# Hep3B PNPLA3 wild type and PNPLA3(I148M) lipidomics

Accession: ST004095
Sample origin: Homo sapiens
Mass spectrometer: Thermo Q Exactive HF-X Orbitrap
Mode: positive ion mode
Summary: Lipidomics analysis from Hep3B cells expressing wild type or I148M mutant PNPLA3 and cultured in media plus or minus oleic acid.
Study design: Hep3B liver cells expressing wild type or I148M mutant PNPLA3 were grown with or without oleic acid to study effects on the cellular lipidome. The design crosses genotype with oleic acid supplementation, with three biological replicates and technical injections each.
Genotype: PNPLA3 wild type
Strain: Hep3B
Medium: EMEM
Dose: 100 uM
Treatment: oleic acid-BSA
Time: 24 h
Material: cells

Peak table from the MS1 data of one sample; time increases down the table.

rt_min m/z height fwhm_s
10.49 887.563 4.1e6 6
10.49 909.545 1.2e6 7
10.49 866.576 6.8e5 8
10.49 607.391 5.9e5 13
10.51 755.557 3.1e6 9
10.51 709.691 7.6e5 12
10.52 928.591 1.7e6 7
10.52 651.535 1.3e6 6
10.52 734.568 9.9e5 11
10.52 791.540 7.3e5 25
10.52 849.548 5.8e5 9
10.54 797.530 5.4e6 9
10.54 748.510 1.0e6 18
10.54 1567.115 7.3e5 4
10.54 813.497 7.0e5 10
10.54 772.549 4.8e5 12
10.55 835.587 3.1e6 8
10.55 690.540 1.7e6 11
10.55 603.534 1.6e6 8
10.55 740.559 1.2e6 11
10.55 820.517 5.9e5 15
10.57 246.101 5.7e5 105
10.58 890.575 6.9e6 6
10.58 613.519 5.3e6 6
10.58 1478.115 3.7e6 6
10.58 786.528 2.7e6 13
10.58 214.422 1.3e6 12
10.58 716.553 7.2e5 6
10.58 610.185 5.7e5 5
10.60 873.550 2.3e6 6
10.60 750.565 2.2e6 9
10.60 1500.096 1.4e6 5
10.60 743.534 1.1e6 9
10.60 916.591 1.0e6 5
10.60 639.533 8.3e5 11
10.60 640.538 6.9e5 3
10.61 1433.103 9.6e5 7
10.63 703.517 7.5e6 11
10.63 703.481 3.5e6 9
10.63 1076.841 2.3e6 9
10.63 703.460 2.1e6 11
10.63 1455.095 1.1e6 4
10.64 1428.123 4.9e6 6
10.64 707.584 3.3e6 11
10.64 1065.848 2.0e6 4
10.64 723.048 1.9e6 10
10.64 1459.118 1.5e6 9
10.64 1417.634 1.4e6 5
10.64 1485.133 1.2e6 11
10.64 728.565 1.1e6 12
10.64 715.060 1.1e6 7
10.64 792.537 8.6e5 4
10.64 704.237 7.9e5 4
10.65 698.150 6.5e6 9
10.65 703.667 3.8e6 8
10.65 710.076 2.9e6 9
10.65 699.142 2.8e6 9
10.65 703.689 2.4e6 9
10.65 703.420 1.8e6 11
10.65 391.777 1.2e6 8
10.65 1428.624 1.1e6 4
10.65 570.573 9.7e5 7
10.65 1074.336 9.0e5 8
10.67 742.562 6.4e6 8
10.67 709.064 6.2e6 9
10.67 1467.101 1.6e6 7
10.67 793.542 1.2e6 11
10.67 711.089 8.5e5 6
10.67 747.608 5.6e5 8
10.68 1445.126 6.0e6 7
10.68 685.567 3.7e6 9
10.68 836.544 2.2e6 10
10.70 518.493 6.7e6 5
10.70 536.504 5.9e6 5
10.70 376.395 3.8e6 4
10.70 569.542 3.6e6 7
10.70 703.914 2.7e6 4
10.70 703.217 1.3e6 5
10.70 1548.121 1.2e6 5
10.70 766.571 1.1e6 5
10.71 709.056 6.4e6 6
10.71 667.614 5.7e6 12
10.71 741.528 5.5e6 14
10.71 812.544 5.2e6 7
10.71 661.528 4.0e6 5
10.71 709.583 1.6e6 15
10.71 821.587 1.2e6 16
10.71 1531.116 1.2e6 7
10.71 644.493 8.9e5 6
10.73 702.652 3.7e6 11
10.73 776.581 3.2e6 12
10.73 729.661 3.2e6 4
10.73 745.655 2.4e6 4
10.73 558.486 1.3e6 4
10.74 665.655 5.5e6 14
10.74 799.919 3.4e6 9
10.74 908.616 2.2e6 8
10.74 814.320 1.8e6 9
10.74 1535.150 1.4e6 10
10.74 723.601 1.3e6 11
